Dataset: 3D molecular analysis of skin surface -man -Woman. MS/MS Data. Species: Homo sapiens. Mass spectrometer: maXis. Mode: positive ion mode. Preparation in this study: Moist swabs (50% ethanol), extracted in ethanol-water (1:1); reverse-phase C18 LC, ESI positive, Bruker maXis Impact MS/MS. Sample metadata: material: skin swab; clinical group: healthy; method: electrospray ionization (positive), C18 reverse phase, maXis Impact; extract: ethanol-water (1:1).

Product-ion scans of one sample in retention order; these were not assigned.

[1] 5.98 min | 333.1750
149.1369 32
155.1436 32
157.8575 33
169.0905 29
199.1441 32
240.0996 25
252.1604 24
253.2120 100
254.2203 68
273.0128 26
290.1533 25
291.1916 27
331.0971 26
331.2311 26

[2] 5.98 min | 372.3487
116.0598 30
145.0144 32
253.2169 100
268.2551 31
289.2014 27
318.3162 28
330.2141 32
333.1572 32
336.3205 45
337.2675 27
355.3697 27
362.7006 30
370.3386 32
372.3446 44

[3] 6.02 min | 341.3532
124.1197 8
199.1243 7
220.1654 7
237.0684 7
240.2321 7
258.1112 7
288.0922 7
296.2969 23
297.2959 19
305.2578 8
322.3125 7
339.1706 7
339.2385 9
341.3517 100

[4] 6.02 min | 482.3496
173.1151 18
215.1417 15
223.1284 16
305.2509 15
334.8229 16
362.2116 18
375.9835 18
382.1484 18
442.1742 18
444.1937 17
445.1674 17
459.2347 18
479.2610 20
482.3473 100

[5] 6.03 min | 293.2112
142.1170 23
149.1562 26
160.1327 100
161.1324 30
163.1345 25
210.1442 22
218.0796 31
219.2097 22
221.9053 31
223.1225 19
239.1537 19
249.2234 19
291.1609 20
293.2091 75

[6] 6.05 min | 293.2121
115.9633 46
160.1355 100
161.1349 45
181.0172 61
215.1387 22
235.1662 34
236.1622 31
245.1151 42
273.2066 35
274.2142 28
287.1909 43
291.1914 38

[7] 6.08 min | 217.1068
104.0360 12
134.0308 14
135.9245 10
145.8255 10
153.0928 9
157.0308 11
173.1361 10
175.8624 12
187.1167 10
195.0201 11
208.0663 10
215.2205 11
215.2555 11
217.1064 100

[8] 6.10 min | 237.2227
130.9948 58
175.9785 82
178.0519 100
180.0652 98
184.1043 91
195.0673 71
196.0609 11
197.1325 75
211.2072 24
219.2155 85
220.2186 27
235.1717 71
235.1998 55

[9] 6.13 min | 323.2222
107.0910 65
113.1049 85
157.9800 71
160.1285 85
191.0934 93
200.0015 75
221.1144 100
270.0774 91
285.2819 73
308.2731 65
321.1345 65
321.1666 60
321.2001 85
321.2428 82

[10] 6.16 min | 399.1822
104.0746 4
142.9358 6
157.1455 4
234.1266 4
267.7601 4
283.2635 100
283.3120 5
296.2923 12
296.3422 4
323.3852 4
346.3517 4
392.0982 4
397.3799 5
399.1786 78

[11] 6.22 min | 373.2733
162.9845 18
196.0302 22
265.2453 19
268.2618 42
297.2507 23
311.3100 21
319.2646 21
355.2906 27
356.3079 20
371.1611 49
371.1904 31
371.2497 21
371.2824 35
373.2718 100

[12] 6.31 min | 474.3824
116.1091 2
132.0995 2
236.1503 13
354.0952 2
371.8889 2
408.1251 2
429.0570 2
430.3566 2
456.3640 7
457.3758 3
458.0032 2
471.5268 2
472.4001 2
474.3790 100

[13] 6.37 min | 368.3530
133.0648 11
229.1892 14
231.1004 12
303.1440 12
323.8795 11
327.2000 12
346.2260 12
350.3409 13
365.2715 11
366.1428 21
366.2696 12
366.2988 13
366.7446 17
368.3522 100

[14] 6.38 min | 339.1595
134.9378 8
142.9379 10
179.9824 10
239.1412 9
245.1617 12
245.2147 9
259.1064 11
271.1544 9
279.1865 8
298.2638 9
319.3037 9
324.3315 9
337.1034 21
339.1568 100

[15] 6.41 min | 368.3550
100.0813 18
187.0269 14
210.1846 17
239.1414 18
268.2619 31
296.1127 14
298.1712 15
301.1465 15
303.1474 16
308.2242 17
323.2422 17
366.1407 31
366.2705 15
368.3517 100

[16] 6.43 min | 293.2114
118.0429 19
119.0832 19
121.0634 22
160.1350 99
162.1016 23
218.0297 23
222.8135 27
229.1983 19
234.1176 24
235.1084 19
251.0744 20
260.1650 27
274.2275 18
293.2105 100

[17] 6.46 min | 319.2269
128.0618 25
151.1118 17
155.1012 26
184.0717 20
199.0258 24
227.0607 18
297.1716 20
298.1777 32
301.1336 18
301.2059 62
302.2215 24
316.0684 30
317.2147 17
319.2289 100

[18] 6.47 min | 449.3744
126.0532 5
136.0684 4
177.1156 5
198.9866 5
209.9104 5
210.9209 5
324.2375 5
346.3114 8
385.2709 5
387.1875 4
391.3594 14
442.8942 4
446.3623 5
449.3710 100

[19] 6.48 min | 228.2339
122.1035 100
154.1288 84
154.9774 62
165.0874 93
165.1667 64
172.1057 78
173.9068 62
185.1048 76
186.9595 55
196.1222 71
200.1168 95

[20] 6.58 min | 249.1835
119.0786 30
174.1456 35
209.0922 23
233.1620 27
234.1756 17
234.1991 30
243.1775 6
247.2445 21
249.1855 100

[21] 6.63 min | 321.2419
137.1291 21
161.0970 18
164.9161 19
188.1362 17
226.9349 19
228.2890 19
229.9852 17
261.1810 17
265.1416 19
277.8745 17
304.9900 18
306.3262 23
319.2286 35
321.2391 100

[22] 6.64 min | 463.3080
137.9204 6
146.1021 7
168.1084 9
177.1236 8
259.1034 7
283.0709 6
367.2630 8
371.2326 7
373.1968 7
401.3184 7
424.2839 8
459.7978 7
461.2925 10
463.3042 100

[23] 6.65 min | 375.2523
126.9831 21
253.1473 17
267.1775 19
313.2550 25
314.1786 19
315.1883 17
319.2256 25
327.2369 17
328.1736 19
333.1570 20
340.9946 27
373.2793 19
373.3139 20
375.2541 100

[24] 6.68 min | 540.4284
95.0820 16
123.1151 15
245.1339 16
265.1450 19
271.1609 15
283.1541 16
283.2674 24
340.3115 20
483.3460 20
520.8171 15
523.4001 17
537.3822 24
538.3743 23
540.4257 100

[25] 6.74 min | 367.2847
112.1227 11
135.0280 12
149.0007 8
206.0787 8
209.0665 7
214.9578 8
265.1708 8
270.2899 9
291.1846 8
308.2520 7
324.3236 19
361.3333 8
365.2633 9
367.2815 100

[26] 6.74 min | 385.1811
115.0328 17
255.1556 17
264.7335 14
312.2800 17
313.2198 20
323.2707 15
325.1736 16
342.2210 17
344.1035 14
354.7391 17
381.9344 16
383.1848 100
383.2441 23
385.1830 59

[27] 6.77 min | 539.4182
87.0108 33
88.9279 40
133.0829 93
166.0890 37
231.1759 35
239.1382 33
257.2443 100
258.2391 41
265.1449 39
349.1799 34
532.0087 36
536.2715 38
537.2639 38
539.4125 61

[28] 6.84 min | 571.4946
146.0923 18
155.0938 23
175.0950 17
184.0826 17
187.1111 19
210.1151 19
221.1408 17
283.2650 25
287.1233 17
297.2416 100
549.9544 23
553.4308 19
568.3405 17
569.0382 22

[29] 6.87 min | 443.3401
135.0834 91
136.1217 84
203.1093 87
209.1267 82
233.1924 95
236.1895 80
265.9489 89
344.6941 80
362.0710 82
368.2625 100
376.2263 86
402.2076 86
423.3206 86
441.7803 82

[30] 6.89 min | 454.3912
124.0708 18
151.1412 19
227.2017 14
230.9640 13
285.1135 16
291.1640 15
295.1953 14
298.0678 14
307.2637 18
383.1778 19
393.3206 19
413.2912 14
452.3468 14
454.3871 100
